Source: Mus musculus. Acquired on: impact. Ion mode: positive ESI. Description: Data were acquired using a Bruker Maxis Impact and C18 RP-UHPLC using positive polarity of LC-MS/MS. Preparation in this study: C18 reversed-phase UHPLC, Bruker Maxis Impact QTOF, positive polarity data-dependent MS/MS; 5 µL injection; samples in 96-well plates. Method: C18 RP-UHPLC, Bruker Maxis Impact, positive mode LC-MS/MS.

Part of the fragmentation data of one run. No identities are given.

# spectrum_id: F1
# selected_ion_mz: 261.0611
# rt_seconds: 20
ProductMz	rel. int.
215.141	100.0
216.144	11.2
188.024	9.3
147.000	8.9
165.010	8.7
130.054	8.4
110.981	7.7
123.058	7.5
128.989	7.4
128.006	7.3
155.120	6.8
137.051	6.4
190.004	6.0
84.047	5.8

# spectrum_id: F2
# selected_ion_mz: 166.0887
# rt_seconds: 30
ProductMz	rel. int.
120.082	100.0
103.057	71.4
121.086	13.0
104.060	8.6
91.056	5.7
93.072	5.5
119.074	4.6
107.052	4.4
118.067	3.9
79.057	3.7
84.963	2.6
105.046	2.6
154.945	2.4
80.050	2.3

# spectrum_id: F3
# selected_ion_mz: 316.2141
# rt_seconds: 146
ProductMz	rel. int.
102.094	100.0
123.120	40.9
316.215	14.9
115.040	14.2
128.110	12.9
81.073	10.0
84.082	5.1
184.171	4.7
124.124	4.3

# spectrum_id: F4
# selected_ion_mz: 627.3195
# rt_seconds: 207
ProductMz	rel. int.
624.034	100.0
627.317	80.9
625.033	17.7
623.027	10.4
542.014	8.7
477.994	5.1
622.023	3.9

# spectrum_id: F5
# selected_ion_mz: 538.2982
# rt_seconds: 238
ProductMz	rel. int.
538.301	100.0
535.791	12.0
535.290	11.3

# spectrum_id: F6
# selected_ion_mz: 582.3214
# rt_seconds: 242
ProductMz	rel. int.
582.324	100.0
579.308	11.5
579.807	8.8

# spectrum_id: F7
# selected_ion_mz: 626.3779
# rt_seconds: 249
ProductMz	rel. int.
623.032	100.0
624.035	25.8
541.012	11.8
622.031	5.1
559.021	3.7
478.994	3.4
540.010	3.0
477.001	2.8
477.995	2.1
542.013	1.9
479.995	1.8
415.979	1.6
393.975	1.6
394.969	1.4

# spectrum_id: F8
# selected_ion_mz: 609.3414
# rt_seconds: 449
ProductMz	rel. int.
609.342	100.0

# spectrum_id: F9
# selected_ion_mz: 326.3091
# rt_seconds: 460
ProductMz	rel. int.
186.226	100.0
309.281	17.5
308.292	17.3

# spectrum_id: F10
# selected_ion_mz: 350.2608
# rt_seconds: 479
ProductMz	rel. int.
331.219	100.0
313.208	57.5
131.004	28.0
149.016	25.8
112.031	20.7
223.052	20.7
332.222	20.2
295.197	17.7
167.026	13.1
231.146	12.5
314.211	10.9
93.023	7.8
121.035	7.0
151.012	3.7

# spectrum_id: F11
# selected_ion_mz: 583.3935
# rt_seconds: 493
ProductMz	rel. int.
583.394	100.0
558.016	3.3

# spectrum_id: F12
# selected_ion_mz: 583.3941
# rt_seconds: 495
ProductMz	rel. int.
583.394	100.0
505.337	3.1

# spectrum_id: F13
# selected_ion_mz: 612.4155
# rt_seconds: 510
ProductMz	rel. int.
612.416	100.0
609.341	3.9

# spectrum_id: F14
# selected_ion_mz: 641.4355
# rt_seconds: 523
ProductMz	rel. int.
641.435	100.0
447.292	4.1

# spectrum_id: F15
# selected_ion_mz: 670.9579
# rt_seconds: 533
ProductMz	rel. int.
670.958	100.0
311.301	3.2
447.286	3.1

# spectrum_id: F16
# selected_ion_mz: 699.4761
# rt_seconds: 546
ProductMz	rel. int.
699.476	100.0
384.328	20.9
401.358	15.0
665.594	9.7
385.334	8.1
311.297	3.5
402.361	3.5
355.300	3.4
117.093	3.0

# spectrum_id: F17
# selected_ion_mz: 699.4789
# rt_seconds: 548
ProductMz	rel. int.
699.477	100.0
401.354	4.2
311.295	4.1

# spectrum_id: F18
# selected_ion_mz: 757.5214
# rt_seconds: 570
ProductMz	rel. int.
757.518	100.0
389.263	4.9
